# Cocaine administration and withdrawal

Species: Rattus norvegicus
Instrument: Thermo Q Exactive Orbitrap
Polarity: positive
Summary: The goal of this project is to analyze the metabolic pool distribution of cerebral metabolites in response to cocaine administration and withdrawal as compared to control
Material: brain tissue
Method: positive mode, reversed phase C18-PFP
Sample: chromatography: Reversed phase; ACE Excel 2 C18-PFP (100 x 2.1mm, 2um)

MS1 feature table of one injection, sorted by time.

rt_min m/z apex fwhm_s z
1.16 113.2 6.7e4 2 -
1.16 577.0 4.0e4 2 -
1.16 189.1 3.6e4 2 -
1.16 228.1 3.1e4 4 -
1.18 224.1 5.6e4 8 -
1.18 104.3 2.9e4 9 -
1.18 88.2 6.6e4 4 -
1.18 164.1 4.7e4 5 -
1.18 105.1 4.6e4 7 -
1.19 182.0 5.4e4 5 -
1.20 80.3 8.5e4 4 -
1.20 167.1 4.1e4 12 -
1.21 227.3 3.9e4 7 -
1.21 594.1 3.4e4 3 -
1.21 603.7 3.1e4 2 1
1.22 685.8 2.8e4 3 -
1.23 675.2 1.1e5 3 1
1.23 657.2 4.8e4 2 -
1.23 677.4 4.0e4 4 1
1.23 684.4 3.8e4 3 -
1.23 685.0 3.6e4 3 -
1.24 648.8 6.5e4 3 -
1.24 667.9 5.4e4 2 1
1.24 747.0 4.5e4 2 -
1.24 247.2 3.2e4 3 -
1.24 765.8 3.1e4 2 1
1.24 749.7 2.8e4 4 1
1.25 756.1 9.6e4 2 1
1.25 258.1 9.3e4 2 -
1.25 765.5 3.6e4 3 -
1.25 905.3 3.4e4 3 1
1.25 346.1 1.1e5 2 1
1.25 729.9 9.9e4 3 -
1.25 811.2 8.6e4 4 1
1.25 972.8 5.3e4 5 1
1.25 846.6 5.0e4 2 1
1.25 406.1 4.1e4 3 1
1.26 837.9 1.0e5 3 1
1.26 918.2 9.2e4 2 1
1.26 892.2 7.0e4 2 1
1.26 324.1 4.3e4 2 -
1.26 338.9 3.7e4 3 -
1.27 360.2 6.2e4 2 -
1.27 986.2 5.5e4 3 1
1.28 985.7 1.1e5 2 -
1.28 977.0 1.1e5 2 1
1.28 896.2 9.4e4 2 -
1.28 96.0 6.0e4 5 -
1.28 999.7 5.0e4 2 -
1.28 478.3 8.6e4 2 1
1.28 999.3 4.5e4 3 -
1.28 269.2 3.0e4 2 -
1.28 291.1 2.7e4 3 -
1.29 442.1 6.3e4 4 1
1.29 205.2 5.3e4 2 -
1.30 138.4 5.0e4 3 -
1.30 177.1 4.4e4 2 -
1.30 375.4 2.8e4 2 -
1.30 387.1 1.1e5 2 1
1.30 376.2 7.8e4 2 1
1.30 369.0 4.2e4 2 -
1.30 200.1 3.3e4 3 -
1.30 253.2 2.9e4 2 -
1.31 352.9 8.8e4 2 -
1.31 148.1 7.4e4 2 -
1.31 369.8 3.6e4 3 -
1.31 161.2 3.5e4 4 -
1.32 146.2 3.3e4 13 -
1.32 194.2 3.2e4 9 -
1.32 189.2 3.1e4 4 -
1.33 157.2 6.1e4 2 -
1.33 193.2 5.5e4 3 -
1.34 488.1 1.3e5 2 -
1.34 262.0 6.5e4 2 -
1.34 240.3 6.2e4 4 -
1.34 95.5 4.4e4 5 -
1.34 749.3 4.2e4 1 1
1.34 370.9 1.3e5 2 1
1.34 674.5 8.8e4 2 1
1.34 330.0 4.0e4 2 -
1.34 669.4 3.6e4 2 1
1.34 424.9 3.4e4 1 -
1.34 82.9 3.2e4 9 -
1.35 425.8 1.1e5 1 -
1.35 673.6 1.1e5 2 -
1.35 268.1 4.8e4 2 -
1.35 269.2 3.9e4 2 -
1.35 672.2 3.5e4 2 -
1.35 421.2 3.3e4 2 -
1.35 260.3 2.8e4 2 -
1.36 206.2 5.2e4 2 -
1.36 278.1 8.1e4 2 1
1.36 400.1 5.4e4 1 1
1.36 203.1 3.3e4 2 -
1.36 201.1 3.0e4 14 -
1.37 361.1 1.2e5 2 1
1.37 209.9 3.1e4 5 -
1.38 255.4 1.1e5 2 -
1.38 510.1 7.4e4 2 1
1.38 220.9 5.2e4 2 -
1.38 256.2 3.7e4 2 -
1.38 530.2 3.3e4 1 1
1.38 482.5 4.3e4 2 -
1.38 314.3 3.6e4 2 -
1.38 353.1 3.4e4 4 -
1.38 293.8 3.3e4 2 -
1.39 383.1 7.7e4 2 1
1.39 180.2 6.4e4 7 -
1.39 408.0 5.7e4 2 -
1.39 101.2 5.6e4 2 -
1.39 353.8 5.3e4 2 -
1.39 369.8 4.3e4 2 -
1.39 236.1 3.9e4 2 -
1.39 141.1 3.6e4 2 -
1.39 253.1 3.2e4 3 -
1.39 237.2 3.1e4 3 -
1.39 322.8 2.9e4 2 -
1.40 150.2 1.0e5 2 -
1.40 218.1 6.2e4 2 -
1.40 226.2 5.7e4 2 -
1.40 217.1 4.1e4 13 -
1.40 311.1 3.5e4 2 -
1.40 408.9 3.0e4 2 -
1.40 324.8 2.8e4 2 -
1.40 364.7 1.2e5 2 -
1.40 198.1 8.2e4 2 -
1.40 485.8 4.9e4 2 -
1.40 287.2 3.4e4 2 -
1.41 357.1 7.4e4 2 1
1.41 230.2 6.9e4 2 -
1.41 165.1 3.2e4 4 -
1.42 260.2 1.2e5 2 -
1.42 397.1 4.5e4 2 -
1.42 364.1 4.4e4 5 -
1.42 430.2 3.7e4 2 -
1.43 259.1 7.8e4 2 -
1.43 208.1 4.8e4 2 -
1.43 209.9 3.9e4 4 -
1.43 175.2 8.2e4 2 -
1.44 211.0 5.5e4 2 -
1.44 95.4 4.8e4 9 -
1.44 219.2 3.4e4 6 -
1.44 190.1 2.8e4 3 -
1.45 176.2 4.9e4 2 -
1.45 343.0 3.9e4 2 -
1.45 360.0 3.1e4 2 -
1.45 503.2 5.0e4 2 1
1.45 346.1 3.2e4 5 -
1.46 501.1 7.9e4 2 1
1.46 446.1 4.8e4 2 1
1.46 512.0 4.5e4 1 1
1.46 293.9 3.8e4 2 -
1.47 700.0 5.7e4 2 -
1.47 299.9 4.5e4 2 1
1.47 476.4 3.0e4 2 1
1.47 83.0 2.9e4 4 -
1.47 406.1 2.9e4 3 -
1.47 288.1 2.7e4 2 -
1.47 191.9 7.0e4 2 -
1.47 389.8 4.4e4 1 -
1.47 333.9 3.2e4 2 -
1.47 237.2 3.1e4 2 -
1.48 205.1 5.4e4 6 -
1.48 235.2 3.5e4 2 -
1.48 486.8 3.0e4 2 -
1.49 439.8 5.5e4 1 -
1.49 191.2 3.8e4 2 -
1.49 391.0 3.7e4 2 -
1.49 204.2 3.7e4 9 -
1.49 593.1 3.2e4 1 -
1.49 566.8 7.1e4 2 1
1.50 176.2 8.4e4 1 -
1.50 328.8 3.0e4 2 -
1.51 431.1 1.2e5 1 1
1.51 278.9 3.8e4 3 -
1.51 366.3 2.9e4 3 -
1.51 194.9 1.2e5 2 -
1.51 138.2 1.0e5 2 -
1.51 564.8 7.4e4 2 1
1.51 399.1 5.0e4 4 -
1.51 227.0 3.0e4 2 -
1.51 315.0 3.0e4 2 -
1.52 226.5 3.2e4 3 -
1.52 303.0 2.9e4 3 -
1.53 86.3 1.0e5 3 -
1.53 297.0 3.2e4 2 -
1.53 191.9 8.3e4 2 1
1.53 375.1 7.6e4 2 1
1.53 223.8 4.7e4 2 -
1.53 438.2 3.8e4 3 -
1.54 255.5 8.2e4 2 -
1.54 510.1 8.2e4 2 1
1.54 257.2 4.9e4 2 -
1.54 397.2 4.9e4 2 -
1.54 299.9 3.0e4 3 -
1.54 275.3 2.9e4 3 -
1.55 380.0 7.6e4 1 1
1.55 82.9 3.2e4 2 -
1.55 276.1 2.7e4 4 -
1.55 540.2 5.5e4 2 -
1.56 405.5 8.7e4 2 1
1.56 281.2 4.6e4 2 -
1.56 110.2 2.9e4 12 -
1.56 203.1 2.7e4 4 -
1.57 253.0 7.0e4 2 1
1.57 316.9 3.3e4 2 -
1.57 284.0 5.2e4 2 -
1.57 140.2 4.8e4 2 -
1.57 468.0 3.6e4 2 -
1.57 318.1 3.0e4 2 -
1.58 271.1 8.0e4 2 -
1.59 237.2 5.0e4 2 1
1.59 243.3 7.1e4 2 1
1.59 485.4 4.5e4 1 1
1.59 310.2 4.0e4 7 -
1.59 361.4 3.3e4 3 -
1.59 404.1 2.8e4 2 -
1.60 211.2 4.5e4 2 -
1.60 190.1 3.7e4 4 -
1.60 504.5 2.8e4 2 -
1.61 226.2 5.4e4 2 -
1.61 162.1 3.3e4 19 -
1.61 466.8 4.3e4 3 -
1.62 221.1 3.7e4 2 -
1.62 378.1 3.3e4 3 -
1.63 392.9 3.3e4 4 -
1.63 569.1 4.4e4 3 1
1.63 455.3 4.1e4 1 -
1.63 393.2 3.6e4 2 -
1.63 189.1 3.3e4 4 -
1.63 259.2 2.8e4 3 -
1.63 654.8 2.8e4 2 1
1.64 427.2 6.0e4 2 1
1.64 339.1 5.5e4 3 1
1.64 253.2 4.7e4 2 -
1.65 456.0 1.2e5 2 -
1.65 227.9 6.0e4 3 -
1.65 339.2 4.1e4 2 1
1.65 264.1 3.7e4 3 -
1.65 227.1 3.0e4 5 -
1.66 311.2 2.7e4 2 -
1.66 168.2 8.4e4 3 -
1.66 214.9 4.3e4 2 -
1.67 239.1 2.9e4 4 -
1.68 479.5 6.7e4 2 1
1.68 298.1 5.1e4 2 -
1.68 144.2 4.1e4 2 -
1.68 302.2 3.6e4 2 1
1.68 360.1 3.5e4 3 -
1.68 319.3 3.0e4 5 -
1.68 412.0 5.3e4 2 -
1.68 315.2 4.6e4 2 -
1.69 179.2 9.0e4 2 -
1.70 224.1 4.4e4 11 -
1.70 293.1 3.7e4 3 -
1.70 339.2 2.8e4 3 -
1.71 423.3 6.2e4 2 1
1.71 498.4 3.7e4 2 -
1.71 460.1 3.6e4 2 1
1.71 404.1 3.4e4 3 -
1.71 348.1 3.1e4 6 -
1.71 217.2 8.6e4 3 -
1.71 414.1 4.5e4 3 -
1.72 366.1 1.0e5 3 1
1.72 413.1 8.7e4 2 -
1.72 100.2 7.9e4 2 -
1.72 398.2 4.2e4 2 -
1.73 95.5 8.0e4 11 -
1.73 243.3 1.2e5 2 -
1.73 133.1 1.1e5 2 -
1.73 150.1 5.8e4 2 -
1.73 165.0 3.7e4 14 -
1.74 417.9 6.6e4 2 1
1.74 505.7 6.0e4 2 1
1.74 416.2 4.5e4 2 -
1.74 192.2 3.6e4 2 -
1.74 352.8 2.9e4 2 -
1.75 269.1 5.2e4 2 -
1.76 520.0 5.2e4 3 -
1.76 223.1 5.2e4 5 -
1.76 265.9 3.2e4 3 -
1.76 292.2 2.7e4 3 -
1.77 282.9 1.3e5 2 1
1.77 249.1 1.3e5 2 -
1.77 301.0 7.2e4 2 -
1.77 346.1 4.9e4 8 -
1.78 216.1 9.4e4 2 -
1.78 305.8 5.2e4 3 -
1.78 372.1 3.3e4 3 -
1.78 201.0 7.2e4 2 -
1.78 250.1 5.9e4 2 -
1.78 202.0 4.7e4 6 -
1.78 228.1 3.9e4 3 -
1.79 220.1 5.1e4 4 -
1.79 184.1 4.6e4 3 -
1.79 243.0 3.6e4 2 -
1.81 458.1 4.7e4 3 1
1.81 333.1 3.7e4 2 -
1.81 178.1 3.5e4 3 -
1.81 222.2 3.1e4 6 -
1.83 186.1 1.2e5 7 -
1.83 152.2 4.1e4 20 -
1.83 505.8 4.1e4 2 -
1.83 204.1 3.9e4 6 -
1.83 80.3 3.1e4 19 -
1.84 251.2 9.8e4 2 1
1.84 257.0 7.9e4 2 -
1.84 384.8 6.9e4 2 -
1.84 185.2 6.1e4 6 -
1.84 279.1 3.1e4 11 -
1.84 161.1 3.8e4 6 -
1.85 218.1 5.0e4 3 -
1.85 452.2 4.7e4 3 1
1.85 319.1 2.7e4 2 -
1.86 532.3 6.9e4 2 -
1.86 586.4 5.8e4 2 1
1.86 533.1 4.4e4 3 1
1.86 233.9 9.7e4 2 -
1.86 128.3 8.2e4 1 -
1.86 341.9 4.4e4 2 1
1.87 151.2 1.1e5 2 -
1.87 144.2 7.5e4 2 -
1.87 345.1 6.0e4 1 -
1.87 171.2 4.5e4 9 -
1.87 287.0 4.2e4 2 -
1.87 219.2 3.0e4 8 -
1.88 243.3 1.1e5 2 -
1.88 338.2 6.0e4 2 -
1.88 288.2 4.5e4 2 1
1.88 264.2 4.7e4 2 -
1.88 713.4 2.7e4 2 -
1.89 120.3 1.1e5 2 -
1.89 225.9 1.0e5 1 -
1.89 333.8 6.2e4 1 -
1.89 100.2 5.9e4 3 -
1.89 411.7 4.9e4 2 -
1.89 309.0 3.0e4 3 -
1.90 277.1 7.7e4 2 -
1.90 82.9 3.4e4 4 -
1.90 526.0 3.3e4 2 1
1.90 361.2 6.2e4 4 -
1.90 362.1 4.5e4 3 -
1.90 246.2 3.7e4 3 -
1.91 682.0 6.0e4 3 -
1.91 221.2 5.2e4 3 -
1.91 550.7 3.6e4 2 -
1.91 269.1 3.6e4 2 -
1.91 524.6 2.9e4 5 -
1.91 450.4 2.8e4 3 -
1.92 203.2 7.0e4 2 -
1.92 262.0 3.2e4 2 1
1.92 260.0 2.8e4 3 -
1.93 455.5 1.2e5 2 1
1.93 404.1 7.4e4 3 1
1.93 436.2 4.8e4 2 1
1.93 606.9 4.3e4 2 -
1.93 160.2 3.6e4 3 -
1.93 364.7 3.4e4 2 -
1.93 490.1 2.8e4 3 1
1.94 418.1 9.2e4 2 1
1.94 478.9 8.9e4 2 1
1.94 638.1 4.1e4 2 -
1.94 315.2 2.7e4 2 -
1.95 257.1 9.0e4 2 -
1.95 384.9 6.8e4 2 -
1.95 551.0 9.8e4 2 1
1.95 462.5 3.7e4 2 -
1.96 503.9 4.3e4 3 -
1.96 362.1 3.8e4 2 -
1.97 352.1 1.2e5 7 -
1.97 536.3 9.7e4 2 -
1.97 194.2 6.5e4 2 -
1.97 542.2 3.6e4 2 1
1.97 192.2 3.2e4 2 -
1.97 449.1 3.0e4 3 -
1.97 787.8 1.0e5 2 1
1.97 382.2 7.9e4 2 -
1.97 514.0 6.1e4 2 -
1.97 463.6 3.9e4 3 -
1.98 212.1 1.2e5 3 -
1.98 189.1 7.7e4 2 -
1.98 536.9 6.2e4 2 1
1.98 501.1 5.3e4 3 -
1.98 226.2 3.8e4 2 -
1.98 351.4 3.6e4 3 -
1.99 219.2 3.6e4 2 -
1.99 682.0 3.6e4 2 1
1.99 176.1 3.1e4 2 -
1.99 264.0 2.9e4 2 -
1.99 92.5 2.8e4 4 -
2.00 434.4 5.5e4 2 -
2.00 445.8 5.4e4 1 1
2.00 165.0 4.5e4 2 -
2.00 234.1 3.8e4 6 -
2.01 249.2 9.2e4 9 -
2.01 223.2 7.0e4 3 -
2.01 532.3 3.8e4 2 1
2.01 170.1 3.7e4 40 -
2.01 260.1 2.8e4 2 -
2.02 524.8 5.1e4 3 1
